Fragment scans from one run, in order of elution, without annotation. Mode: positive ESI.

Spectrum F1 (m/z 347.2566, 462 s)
[
347.2556 / 999;
305.2403 / 189;
157.0504 / 179;
235.1191 / 155;
303.1763 / 148;
253.2542 / 137;
302.2144 / 130;
301.2159 / 127;
299.2000 / 124;
277.1438 / 117
]

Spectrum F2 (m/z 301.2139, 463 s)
[
301.2123 / 999;
258.2542 / 515;
150.1391 / 285;
241.2577 / 250;
259.2675 / 245;
299.2823 / 230;
260.1553 / 225;
297.8458 / 215;
123.1213 / 195;
276.2899 / 190
]

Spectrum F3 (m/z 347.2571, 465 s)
[
347.2595 / 999;
321.3118 / 410;
345.2498 / 381;
301.2534 / 352;
273.1548 / 323;
191.1451 / 280;
345.1521 / 280;
163.1448 / 273;
116.0619 / 259;
300.8911 / 251
]

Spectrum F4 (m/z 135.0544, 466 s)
[
135.0521 / 999;
87.7867 / 360;
80.5821 / 300;
93.0685 / 300;
123.6270 / 113
]

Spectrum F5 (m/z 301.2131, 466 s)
[
301.2157 / 999;
276.2599 / 281;
259.2576 / 263;
166.8619 / 251;
222.2206 / 227;
197.0802 / 221;
226.2172 / 197;
187.0862 / 180;
258.2562 / 161
]

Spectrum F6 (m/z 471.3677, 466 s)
[
471.3654 / 999;
409.2232 / 66;
333.7289 / 64;
335.1255 / 61;
125.0575 / 59;
180.1068 / 57;
401.3118 / 56;
286.1247 / 55;
469.3464 / 51;
124.1207 / 50
]

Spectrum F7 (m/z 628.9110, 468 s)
[
626.3659 / 999;
607.4026 / 935;
616.3861 / 902;
628.9071 / 886;
493.1240 / 854;
352.1836 / 822;
474.2551 / 806;
105.0692 / 773;
313.2698 / 773;
109.0988 / 757
]

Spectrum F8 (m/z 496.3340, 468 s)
[
496.3314 / 999;
494.3269 / 316;
90.9756 / 304;
387.4058 / 304;
493.9635 / 287;
421.3128 / 276;
463.2319 / 270;
485.3219 / 258;
463.3218 / 253;
358.3276 / 241
]

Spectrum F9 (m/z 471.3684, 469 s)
[
471.3645 / 999;
352.1953 / 132;
250.9009 / 120;
147.0818 / 115;
469.3878 / 115;
351.1956 / 113;
162.0493 / 108;
406.3248 / 101;
255.1624 / 99;
229.0019 / 96
]

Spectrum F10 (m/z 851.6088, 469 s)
[
851.6045 / 999;
406.3304 / 230;
465.3495 / 141;
345.1910 / 137;
849.5685 / 126;
464.3524 / 124;
381.3469 / 120;
808.1447 / 120;
808.1956 / 114;
848.4907 / 106
]

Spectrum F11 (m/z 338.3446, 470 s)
[
338.3446 / 999;
135.1135 / 475;
321.3154 / 437;
114.0874 / 330;
128.1120 / 319;
109.1011 / 297;
167.1371 / 286;
123.1143 / 281;
142.1266 / 270;
111.0803 / 265
]

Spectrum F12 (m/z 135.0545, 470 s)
[
135.0550 / 999;
121.0906 / 333
]

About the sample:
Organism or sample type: Homo sapiens
MS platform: maXis
Method: C18 reverse phase, ESI positive, maXis
Extract: ethanol-water (1:1)
Material: mobile phone surface swab
Title: Trace detection of skin molecules on objects Volunteers 1-11 MS/MS Data
